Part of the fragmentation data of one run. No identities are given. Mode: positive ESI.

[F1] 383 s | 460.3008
m/z 363.3118 / 100 | 364.3145 / 33 | 315.1784 / 19 | 195.1215 / 13 | 133.0828 / 12 | 253.0891 / 9 | 337.2831 / 9 | 213.1373 / 9 | 443.3479 / 9 | 146.0924 / 8

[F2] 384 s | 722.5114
m/z 722.5014 / 100 | 379.1497 / 48 | 380.1501 / 39 | 365.1327 / 39 | 705.4673 / 33 | 706.4828 / 16 | 184.0781 / 14 | 366.1426 / 13 | 363.2455 / 11 | 381.1068 / 11

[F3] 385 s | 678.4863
m/z 365.1362 / 100 | 678.4775 / 70 | 337.1040 / 51 | 366.1377 / 23 | 661.4500 / 23 | 338.1069 / 19 | 363.2466 / 16 | 380.1563 / 15 | 379.1487 / 12 | 177.1122 / 11

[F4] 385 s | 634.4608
m/z 634.4531 / 100 | 617.4288 / 49 | 319.2262 / 27 | 618.4207 / 20 | 337.1048 / 18 | 323.2539 / 10 | 223.1304 / 9 | 247.2053 / 9 | 291.1888 / 8 | 338.1114 / 8

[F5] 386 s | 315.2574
m/z 149.0585 / 100 | 279.2279 / 48 | 223.2027 / 39 | 297.2410 / 38 | 105.0333 / 31 | 205.1971 / 22 | 251.2333 / 22 | 121.1021 / 21 | 123.1172 / 19 | 206.1931 / 17

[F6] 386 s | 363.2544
m/z 163.0735 / 100 | 164.0788 / 75 | 105.0345 / 48 | 106.0368 / 35 | 243.1032 / 31 | 165.0812 / 24 | 133.0835 / 18 | 126.8904 / 17 | 127.0675 / 14 | 261.1787 / 14

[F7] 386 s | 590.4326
m/z 590.4246 / 100 | 573.3979 / 63 | 574.4019 / 23 | 133.0866 / 13 | 335.2561 / 12 | 121.0671 / 11 | 221.1355 / 11 | 447.2528 / 8 | 588.3820 / 8 | 292.2305 / 8

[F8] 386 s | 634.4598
m/z 634.4544 / 100 | 617.4207 / 59 | 337.1027 / 50 | 211.1286 / 22 | 337.2381 / 19 | 618.4269 / 17 | 320.2336 / 15 | 338.1035 / 13 | 291.2296 / 13 | 319.2259 / 13

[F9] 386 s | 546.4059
m/z 546.4008 / 100 | 529.3738 / 81 | 530.3784 / 40 | 403.2336 / 25 | 165.0873 / 21 | 291.2281 / 19 | 253.1453 / 19 | 177.1121 / 16 | 467.3507 / 15 | 531.3762 / 15

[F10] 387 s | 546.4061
m/z 529.3730 / 100 | 530.3747 / 28 | 343.2260 / 22 | 404.2303 / 20 | 177.1130 / 17 | 121.0631 / 15 | 335.2562 / 12 | 403.2314 / 11 | 147.0787 / 10 | 291.2353 / 10

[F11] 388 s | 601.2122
m/z 601.2037 / 100 | 163.0748 / 3 | 105.0344 / 3 | 365.1333 / 2 | 283.2622 / 2 | 233.0790 / 2 | 281.2471 / 1 | 164.0776 / 1 | 319.2291 / 1 | 342.1058 / 1

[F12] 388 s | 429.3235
m/z 429.3182 / 100 | 189.1254 / 12 | 324.3379 / 7 | 197.1211 / 7 | 410.3398 / 7 | 155.1004 / 7 | 168.0951 / 6 | 327.1992 / 5 | 387.6980 / 5 | 118.0740 / 5

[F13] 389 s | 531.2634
m/z 531.2562 / 100 | 529.3639 / 10 | 142.9380 / 9 | 283.1581 / 8 | 144.9363 / 6 | 265.1574 / 6 | 427.3139 / 6 | 412.3077 / 5 | 233.0803 / 5 | 274.1807 / 5

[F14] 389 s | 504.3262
m/z 407.3358 / 100 | 424.3647 / 37 | 408.3385 / 26 | 485.3438 / 19 | 359.2022 / 14 | 486.3454 / 11 | 221.1371 / 9 | 177.1108 / 8 | 502.3695 / 8 | 291.2331 / 8

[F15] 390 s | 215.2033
m/z 215.2000 / 100 | 117.0899 / 23 | 95.0870 / 20 | 103.0758 / 19 | 139.1120 / 16 | 177.1638 / 15 | 109.1022 / 15 | 123.1162 / 14 | 145.1217 / 12 | 97.0667 / 10

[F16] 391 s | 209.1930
m/z 209.1897 / 100 | 191.1799 / 94 | 135.1167 / 28 | 121.1015 / 26 | 95.0469 / 15 | 105.0339 / 14 | 111.0816 / 14 | 149.0591 / 14 | 136.1193 / 13 | 149.1303 / 13

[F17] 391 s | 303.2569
m/z 285.2403 / 100 | 211.2049 / 79 | 249.2196 / 40 | 286.2423 / 37 | 95.0851 / 29 | 229.2153 / 27 | 123.1164 / 19 | 193.1955 / 19 | 221.2254 / 18 | 231.2085 / 18

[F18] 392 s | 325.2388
m/z 325.2343 / 100 | 323.2547 / 11 | 217.0372 / 4 | 305.2487 / 4 | 133.1041 / 3 | 265.2529 / 3 | 233.1551 / 3 | 306.2476 / 3 | 301.1303 / 3 | 322.2486 / 3

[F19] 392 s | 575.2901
m/z 575.2837 / 100 | 163.0750 / 17 | 105.0332 / 10 | 455.3353 / 10 | 142.9381 / 9 | 491.3392 / 8 | 149.0584 / 8 | 283.1540 / 6 | 269.2090 / 6 | 494.3110 / 5

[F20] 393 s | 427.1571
m/z 305.1145 / 100 | 306.1144 / 12 | 318.1923 / 9 | 222.1336 / 8 | 411.3224 / 7 | 279.2128 / 7 | 407.3377 / 7 | 424.2704 / 7 | 425.2489 / 7 | 163.0751 / 6

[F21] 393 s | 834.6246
m/z 834.6125 / 100 | 817.5807 / 10 | 831.4904 / 5 | 427.1440 / 5 | 133.0835 / 4 | 296.2322 / 4 | 635.3784 / 4 | 293.2112 / 4 | 478.9339 / 4 | 648.8304 / 4

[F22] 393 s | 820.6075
m/z 820.5988 / 100 | 817.5834 / 14 | 131.0738 / 10 | 478.4250 / 10 | 803.5757 / 10 | 804.5801 / 9 | 519.4014 / 9 | 560.0361 / 8 | 679.4980 / 8 | 381.1252 / 8

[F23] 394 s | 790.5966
m/z 790.5889 / 100 | 773.5610 / 9 | 177.1112 / 5 | 133.0839 / 4 | 774.5640 / 3 | 592.3680 / 3 | 520.1130 / 2 | 455.9445 / 2 | 787.5131 / 2 | 546.2592 / 2

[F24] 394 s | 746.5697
m/z 746.5620 / 100 | 729.5381 / 16 | 427.1489 / 8 | 133.0865 / 7 | 730.5444 / 7 | 301.1618 / 5 | 547.3370 / 4 | 429.1581 / 4 | 641.4852 / 4 | 656.8881 / 3

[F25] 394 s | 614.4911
m/z 614.4825 / 100 | 597.4537 / 50 | 598.4606 / 31 | 415.2540 / 16 | 251.0765 / 15 | 133.0881 / 12 | 177.1107 / 12 | 612.4932 / 12 | 183.2104 / 10 | 599.4653 / 10

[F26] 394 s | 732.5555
m/z 732.5479 / 100 | 715.5183 / 20 | 177.1132 / 12 | 716.5231 / 7 | 301.2726 / 5 | 730.5165 / 4 | 503.2556 / 4 | 717.5341 / 4 | 265.1620 / 3 | 365.1334 / 3

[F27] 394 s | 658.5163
m/z 658.5092 / 100 | 641.4823 / 39 | 642.4914 / 15 | 561.3959 / 12 | 365.1331 / 10 | 639.4113 / 9 | 337.1084 / 8 | 309.1874 / 7 | 520.3716 / 7 | 562.3965 / 7

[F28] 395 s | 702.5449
m/z 685.5071 / 100 | 365.1354 / 64 | 177.1133 / 40 | 686.5128 / 36 | 163.0742 / 26 | 133.0859 / 21 | 503.3153 / 14 | 265.1697 / 13 | 271.2618 / 10 | 343.1526 / 10

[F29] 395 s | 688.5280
m/z 688.5220 / 100 | 671.4954 / 22 | 672.4999 / 12 | 177.1129 / 11 | 221.1413 / 9 | 685.5068 / 7 | 133.0860 / 7 | 365.1319 / 7 | 686.5202 / 5 | 265.1600 / 4

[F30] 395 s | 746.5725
m/z 729.5294 / 100 | 730.5309 / 57 | 133.0851 / 44 | 547.3360 / 37 | 177.1129 / 36 | 265.1587 / 35 | 106.0713 / 26 | 710.2584 / 26 | 235.1144 / 25 | 401.7492 / 25

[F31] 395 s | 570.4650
m/z 553.4294 / 100 | 554.4325 / 71 | 371.2241 / 32 | 133.0866 / 31 | 372.2325 / 18 | 221.1430 / 16 | 481.3038 / 15 | 238.1425 / 14 | 393.3601 / 13 | 177.1120 / 12

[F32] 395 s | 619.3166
m/z 499.3563 / 100 | 142.9371 / 87 | 344.2434 / 87 | 598.4550 / 81 | 500.3634 / 78 | 326.2366 / 76 | 617.4197 / 74 | 337.1100 / 70 | 615.4899 / 70 | 539.4163 / 68

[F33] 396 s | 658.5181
m/z 658.5093 / 100 | 641.4810 / 27 | 561.3953 / 21 | 642.4855 / 12 | 562.3965 / 9 | 133.0837 / 9 | 459.2765 / 8 | 221.1372 / 6 | 365.1338 / 6 | 315.2879 / 5

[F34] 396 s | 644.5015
m/z 644.4943 / 100 | 627.4632 / 42 | 561.3973 / 41 | 562.3978 / 27 | 628.4737 / 16 | 642.4869 / 11 | 221.1394 / 11 | 353.2068 / 11 | 365.1390 / 11 | 177.1129 / 10

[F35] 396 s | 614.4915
m/z 614.4834 / 100 | 597.4565 / 28 | 598.4598 / 13 | 177.1114 / 9 | 415.2507 / 7 | 337.1003 / 5 | 271.2627 / 4 | 133.0850 / 4 | 533.3283 / 4 | 371.2279 / 4

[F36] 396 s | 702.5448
m/z 702.5365 / 100 | 605.4232 / 49 | 606.4279 / 25 | 365.1319 / 19 | 685.5063 / 18 | 686.5134 / 10 | 133.0828 / 7 | 427.1605 / 6 | 503.3069 / 6 | 271.2625 / 5

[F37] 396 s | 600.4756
m/z 600.4670 / 100 | 583.4388 / 39 | 584.4444 / 12 | 265.1637 / 10 | 257.2471 / 9 | 301.2711 / 9 | 177.1115 / 7 | 598.4536 / 6 | 133.0852 / 6 | 415.2492 / 6

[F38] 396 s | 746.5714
m/z 746.5615 / 100 | 729.5324 / 11 | 730.5427 / 10 | 649.4412 / 8 | 131.0656 / 4 | 731.5386 / 3 | 427.1486 / 3 | 177.1121 / 3 | 650.4569 / 3 | 744.4969 / 3

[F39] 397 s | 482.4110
m/z 465.3777 / 100 | 283.1743 / 41 | 466.3832 / 35 | 482.4050 / 31 | 265.1626 / 24 | 133.0861 / 21 | 177.1077 / 15 | 221.1388 / 14 | 175.0961 / 11 | 353.2209 / 9

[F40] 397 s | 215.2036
m/z 103.0749 / 100 | 117.0909 / 52 | 131.1084 / 34 | 177.1684 / 34 | 143.1076 / 32 | 159.1388 / 27 | 135.1167 / 26 | 145.1225 / 24 | 173.1511 / 24 | 195.1738 / 23

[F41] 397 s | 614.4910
m/z 614.4822 / 100 | 597.4562 / 40 | 598.4589 / 16 | 271.2643 / 10 | 415.2517 / 8 | 133.0831 / 8 | 344.2388 / 7 | 326.2288 / 7 | 177.1117 / 6 | 345.2468 / 6

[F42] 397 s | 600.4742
m/z 600.4655 / 100 | 583.4413 / 45 | 133.0872 / 33 | 365.1314 / 20 | 584.4419 / 17 | 221.1380 / 16 | 415.2523 / 15 | 327.2045 / 14 | 598.4689 / 13 | 465.7064 / 12

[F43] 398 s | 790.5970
m/z 790.5872 / 100 | 693.4756 / 39 | 773.5594 / 15 | 694.4787 / 10 | 353.2224 / 4 | 774.5603 / 4 | 221.1384 / 4 | 604.9170 / 4 | 787.9924 / 4 | 199.1363 / 3

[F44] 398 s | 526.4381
m/z 509.4056 / 100 | 510.4073 / 41 | 327.2011 / 40 | 133.0865 / 24 | 177.1114 / 17 | 271.2609 / 13 | 315.2874 / 13 | 221.1401 / 11 | 328.2064 / 11 | 239.1455 / 10

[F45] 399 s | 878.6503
m/z 878.6390 / 100 | 861.6152 / 7 | 862.6168 / 5 | 781.5297 / 4 | 133.0858 / 3 | 489.3170 / 3 | 783.5277 / 2 | 354.2269 / 2 | 782.5176 / 2 | 177.1095 / 2

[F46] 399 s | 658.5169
m/z 658.5110 / 100 | 641.4808 / 26 | 642.4868 / 11 | 133.0847 / 8 | 459.2819 / 6 | 177.1154 / 4 | 221.1341 / 4 | 271.2619 / 3 | 307.2187 / 3 | 265.1586 / 3

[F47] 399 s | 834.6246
m/z 834.6134 / 100 | 737.5024 / 12 | 817.5898 / 8 | 818.5881 / 6 | 738.5022 / 4 | 133.0826 / 4 | 739.5067 / 3 | 175.0920 / 3 | 177.1121 / 3 | 221.1389 / 2

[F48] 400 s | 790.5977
m/z 790.5884 / 100 | 693.4771 / 14 | 773.5594 / 10 | 774.5621 / 7 | 133.0858 / 7 | 694.4762 / 7 | 315.2855 / 3 | 221.1393 / 2 | 177.1131 / 2 | 353.2155 / 2

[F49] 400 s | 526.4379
m/z 509.4034 / 100 | 526.4301 / 95 | 510.4037 / 46 | 327.2016 / 46 | 177.1131 / 19 | 133.0846 / 17 | 221.1372 / 14 | 328.2039 / 11 | 511.4099 / 10 | 315.2884 / 7

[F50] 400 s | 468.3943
m/z 451.3622 / 100 | 468.3885 / 52 | 133.0839 / 50 | 177.1112 / 33 | 283.1757 / 30 | 452.3668 / 28 | 362.2218 / 26 | 199.1260 / 20 | 301.2726 / 20 | 453.3747 / 18

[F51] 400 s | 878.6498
m/z 878.6383 / 100 | 861.6100 / 8 | 781.5381 / 6 | 862.6227 / 5 | 782.5442 / 5 | 133.0866 / 3 | 562.3346 / 3 | 875.4571 / 3 | 876.4670 / 3 | 275.0737 / 3

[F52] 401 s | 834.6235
m/z 834.6141 / 100 | 817.5868 / 10 | 133.0866 / 5 | 737.5012 / 4 | 818.5919 / 4 | 221.1406 / 2 | 819.5898 / 2 | 441.2613 / 2 | 177.1141 / 2 | 738.4987 / 2

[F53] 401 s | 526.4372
m/z 509.4028 / 100 | 526.4315 / 88 | 327.2001 / 46 | 510.4078 / 32 | 133.0851 / 25 | 221.1376 / 13 | 177.1135 / 11 | 315.2902 / 10 | 328.2057 / 9 | 511.4177 / 9

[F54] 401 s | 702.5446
m/z 702.5345 / 100 | 685.5062 / 14 | 686.5096 / 9 | 503.3066 / 6 | 365.1349 / 5 | 687.5147 / 3 | 133.0861 / 2 | 265.1617 / 2 | 163.0749 / 2 | 221.1402 / 2

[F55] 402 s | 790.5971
m/z 790.5876 / 100 | 773.5633 / 10 | 133.0850 / 5 | 774.5698 / 4 | 177.1134 / 3 | 111.0439 / 3 | 775.5718 / 3 | 359.3055 / 3 | 708.5006 / 2 | 401.2156 / 2

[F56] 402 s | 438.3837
m/z 239.1487 / 100 | 421.3520 / 78 | 422.3556 / 29 | 133.0852 / 24 | 240.1536 / 23 | 177.1095 / 16 | 438.3789 / 12 | 423.3557 / 7 | 97.1089 / 6 | 183.2065 / 6

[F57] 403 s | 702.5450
m/z 702.5350 / 100 | 685.5098 / 18 | 686.5089 / 7 | 133.0843 / 5 | 177.1111 / 5 | 503.3044 / 2 | 265.1645 / 2 | 271.2643 / 2 | 221.1346 / 2 | 365.1326 / 2

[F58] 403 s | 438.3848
m/z 421.3505 / 100 | 239.1496 / 89 | 133.0851 / 31 | 422.3539 / 24 | 240.1534 / 17 | 177.1131 / 12 | 423.3563 / 7 | 183.2057 / 6 | 195.1212 / 5 | 271.2637 / 5

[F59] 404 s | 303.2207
m/z 145.0857 / 100 | 201.1481 / 26 | 146.0880 / 14 | 301.2908 / 13 | 89.0260 / 13 | 173.0761 / 9 | 284.2665 / 9 | 170.1042 / 8 | 135.1120 / 7 | 155.0699 / 7

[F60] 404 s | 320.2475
m/z 145.0855 / 100 | 201.1474 / 48 | 318.2003 / 23 | 303.2168 / 18 | 202.1517 / 11 | 318.7056 / 10 | 146.0865 / 8 | 229.1460 / 8 | 203.1634 / 5 | 203.0954 / 4

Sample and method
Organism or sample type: Homo sapiens
Instrument: maXis
Sample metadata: material: skin swab
Title: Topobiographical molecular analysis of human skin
